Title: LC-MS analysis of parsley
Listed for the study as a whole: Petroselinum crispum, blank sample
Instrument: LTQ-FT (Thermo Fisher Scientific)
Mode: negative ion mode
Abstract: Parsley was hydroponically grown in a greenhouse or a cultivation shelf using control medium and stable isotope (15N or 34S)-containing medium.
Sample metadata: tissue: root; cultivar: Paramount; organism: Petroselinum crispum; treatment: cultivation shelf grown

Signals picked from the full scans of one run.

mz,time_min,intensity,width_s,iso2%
683.1548,13.95,2.4e4,9,-
591.1781,13.95,2.3e4,9,-
648.1924,13.95,1.7e4,17,-
805.2024,13.99,5.1e4,9,-
555.0969,13.99,4.3e4,8,-
703.2049,13.99,2.6e4,9,-
1067.3539,13.99,1.6e4,8,-
319.0782,14.02,6.9e4,15,-
897.2131,14.02,1.7e4,11,-
304.9916,14.06,3.6e4,17,-
661.1942,14.06,3.2e4,13,-
677.0697,14.13,2.4e4,26,-
227.0773,14.13,2.3e4,25,-
647.1076,14.13,1.5e4,17,-
587.1464,14.19,7.1e4,17,4
341.1087,14.19,2.2e4,22,-
707.1887,14.23,2.9e4,20,-
717.1133,14.23,2.3e4,17,-
465.0999,14.23,2.2e4,17,-
374.9970,14.27,4.6e4,17,9
337.0412,14.27,4.3e4,17,-
925.2081,14.27,1.3e4,20,-
787.1182,14.31,7.0e4,13,-
573.1675,14.31,4.9e4,13,-
503.1619,14.31,4.6e4,19,-
887.2520,14.31,4.4e4,17,13
649.0296,14.31,2.5e4,11,-
1129.2367,14.31,2.2e4,11,-
459.9582,14.31,2.1e4,11,-
395.0467,14.31,1.5e4,15,-
415.1456,14.34,1.8e4,32,-
445.1198,14.38,5.9e4,19,-
487.1305,14.38,2.1e4,17,-
455.9266,14.38,1.4e4,8,-
473.1509,14.38,1.3e4,17,-
440.9711,14.42,4.9e4,8,-
783.0868,14.42,4.4e4,8,-
154.9981,14.42,2.7e4,8,-
579.0602,14.42,1.3e4,17,-
583.1151,14.45,3.0e4,17,-
